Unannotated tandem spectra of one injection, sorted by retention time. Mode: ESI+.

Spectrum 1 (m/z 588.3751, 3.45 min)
# mz	Abund
263.124	999
211.125	812
183.128	641
245.112	558
217.115	360
358.203	274
324.217	195
86.063	178
70.029	176
120.052	170
264.127	150
212.128	119
588.372	117
586.358	108

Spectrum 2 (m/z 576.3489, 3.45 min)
# mz	Abund
404.719	999
405.220	627
231.153	549
86.063	534
229.137	502
390.722	418
183.128	372
211.125	342
70.029	305
391.224	294
263.123	287
120.052	274
461.265	270
155.058	224

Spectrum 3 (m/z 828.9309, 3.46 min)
# mz	Abund
341.172	999
244.113	272
673.339	225
434.198	199
342.174	196
226.101	165
526.267	118
644.340	98
674.342	96
645.344	92
531.254	81
323.160	73
395.222	71
406.202	69

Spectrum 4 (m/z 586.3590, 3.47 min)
# mz	Abund
263.124	999
211.125	509
183.128	402
264.127	204
324.217	114
70.029	104
586.359	101
245.113	85
212.128	84
217.115	72
86.063	71
376.215	61
184.131	51
120.052	44

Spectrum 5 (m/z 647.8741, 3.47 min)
# mz	Abund
360.182	999
263.124	595
361.186	270
541.296	127
264.128	111
211.125	93
183.128	91
523.284	69
70.029	64
197.108	57
440.245	56
542.298	55
229.137	53
312.180	48

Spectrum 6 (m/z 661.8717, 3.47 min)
# mz	Abund
245.097	999
496.309	201
397.237	199
583.322	182
360.182	182
246.099	145
263.124	141
183.128	106
70.029	98
342.173	97
298.164	93
455.259	87
584.325	85
120.052	75

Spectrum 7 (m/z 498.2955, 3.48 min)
# mz	Abund
120.052	999
342.170	919
116.042	837
171.127	740
429.201	726
199.124	653
197.109	489
86.063	453
455.261	450
245.113	399
169.111	367
227.086	359
70.029	332
217.114	293

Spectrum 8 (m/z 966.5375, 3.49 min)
# mz	Abund
360.183	999
361.186	229
508.274	206
409.202	159
263.124	151
607.345	84
509.277	59
381.206	54
480.278	49
459.255	35
410.205	33
362.188	32
608.348	31

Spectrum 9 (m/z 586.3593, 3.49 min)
# mz	Abund
263.124	999
211.125	465
183.128	354
264.127	181
324.216	103
70.029	98
586.358	95
86.063	67
212.129	67
376.213	48
184.130	45
306.206	42

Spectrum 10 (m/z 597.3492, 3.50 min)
# mz	Abund
496.310	999
397.238	736
116.041	631
298.164	521
227.086	519
342.171	477
226.101	443
455.260	389
497.312	345
86.063	329
297.175	301
583.324	295
593.366	258
242.133	226

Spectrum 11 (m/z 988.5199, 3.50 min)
# mz	Abund
988.519	999
360.182	388
960.457	111
361.186	98
263.124	62
961.460	58
508.273	49
409.201	42
607.343	26
841.450	23
962.462	20
509.276	20
189.065	16
944.491	15

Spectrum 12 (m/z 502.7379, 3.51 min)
# mz	Abund
502.738	999
429.201	869
120.052	644
429.703	502
407.187	471
407.689	252
480.725	232
358.660	214
420.196	211
396.695	153
380.671	151
481.227	147
323.156	136
430.203	131

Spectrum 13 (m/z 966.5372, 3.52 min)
# mz	Abund
360.183	999
361.186	229
508.274	205
409.202	178
263.124	169
607.345	82
381.206	63
509.277	58
480.278	51
410.205	40
459.255	32
169.111	31

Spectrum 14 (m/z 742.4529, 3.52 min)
# mz	Abund
211.125	999
441.302	908
183.128	772
155.057	494
324.217	450
742.453	356
231.153	337
625.371	323
512.283	305
399.195	295
484.288	278
442.305	255
302.137	252
284.126	248

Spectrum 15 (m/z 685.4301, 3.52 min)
# mz	Abund
211.125	999
183.128	856
245.112	540
441.301	536
231.153	523
324.217	395
217.115	343
185.143	325
86.063	255
342.171	220
455.260	217
685.429	217
510.800	191
213.141	168

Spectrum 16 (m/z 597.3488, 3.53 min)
# mz	Abund
496.308	999
397.238	761
116.042	710
342.172	609
227.085	599
298.164	552
226.100	537
86.064	432
583.324	401
455.259	334
197.108	308
497.313	281
296.185	274
120.052	273

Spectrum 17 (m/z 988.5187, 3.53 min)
# mz	Abund
988.519	999
360.182	290
361.186	80
960.458	68
263.124	52
961.460	42
508.273	40
409.200	29
841.445	27
189.066	26
607.345	19
509.275	17
944.490	17
381.204	14

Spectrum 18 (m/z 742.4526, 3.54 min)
# mz	Abund
211.125	999
183.128	833
441.301	785
155.057	517
324.217	408
231.153	307
399.195	287
742.452	283
625.370	273
284.126	268
512.283	246
484.288	239
302.138	234
442.304	216

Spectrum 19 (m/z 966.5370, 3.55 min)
# mz	Abund
360.182	999
361.186	221
508.273	213
409.201	165
263.124	163
607.344	79
509.276	56
381.205	55
480.277	49
410.205	34
362.188	34
459.254	33

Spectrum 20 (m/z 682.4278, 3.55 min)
# mz	Abund
231.153	999
229.137	787
185.143	755
211.125	679
510.799	674
441.302	623
183.128	578
86.063	479
511.301	452
213.141	417
567.343	388
324.217	324
567.846	297
245.111	282

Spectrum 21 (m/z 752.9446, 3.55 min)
# mz	Abund
360.182	999
263.124	311
361.185	247
751.437	54
264.127	53
638.352	41
362.187	35

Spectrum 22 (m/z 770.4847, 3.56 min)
# mz	Abund
473.271	999
474.275	294
376.215	132
199.124	95
245.112	72
360.182	69
279.157	53
217.115	52
475.277	51
171.126	50
342.171	45
120.052	45
197.108	45
572.343	43

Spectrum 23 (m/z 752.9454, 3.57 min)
# mz	Abund
360.182	999
263.124	357
361.185	258
264.127	60
751.438	55
638.352	47
362.188	36
211.125	30

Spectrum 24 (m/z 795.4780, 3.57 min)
# mz	Abund
795.477	999
231.153	637
441.301	427
280.152	409
211.125	339
393.243	328
326.160	317
183.128	279
439.249	270
86.063	264
199.087	234
680.394	230
308.149	230
680.896	226

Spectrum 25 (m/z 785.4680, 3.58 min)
# mz	Abund
185.144	999
213.141	761
204.078	738
785.467	450
645.393	399
758.481	350
360.182	317
147.050	314
86.063	290
513.263	278
342.191	232
187.051	229
216.116	228
400.176	221

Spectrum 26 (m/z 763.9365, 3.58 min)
# mz	Abund
360.183	999
707.393	415
707.895	378
263.124	278
361.186	240
708.396	214
763.934	198
183.128	192
211.125	181
708.897	70
70.029	55
382.166	54
126.027	44
264.127	43

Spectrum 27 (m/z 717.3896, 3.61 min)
# mz	Abund
245.097	999
409.201	585
583.323	496
508.272	463
381.205	291
169.111	235
310.128	194
584.326	192
455.260	175
189.066	159
246.100	145
342.171	141
480.278	140
410.204	136

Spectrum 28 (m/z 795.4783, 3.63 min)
# mz	Abund
231.153	999
189.066	797
795.479	774
211.125	691
280.152	577
86.063	564
183.128	544
441.302	515
360.182	456
439.248	415
199.088	390
680.395	383
227.086	356
393.243	354

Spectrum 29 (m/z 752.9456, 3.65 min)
# mz	Abund
360.183	999
263.124	362
361.186	244
264.127	63
751.438	51
638.352	46
362.188	34

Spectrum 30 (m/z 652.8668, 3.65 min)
# mz	Abund
409.201	999
508.273	716
583.323	697
169.111	612
381.205	583
455.260	476
342.171	452
310.128	422
116.042	346
227.085	262
584.326	256
410.205	252
509.277	223
480.278	213

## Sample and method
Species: Staphylococcus sp.
Instrument: impact HD
Extract: SPE HLB, 100% MeOH elution
Setting: human skin isolate
Material: culture extract of skin isolate
Medium: TSB
Project: Human Skin Microbiome Isolates
MassIVE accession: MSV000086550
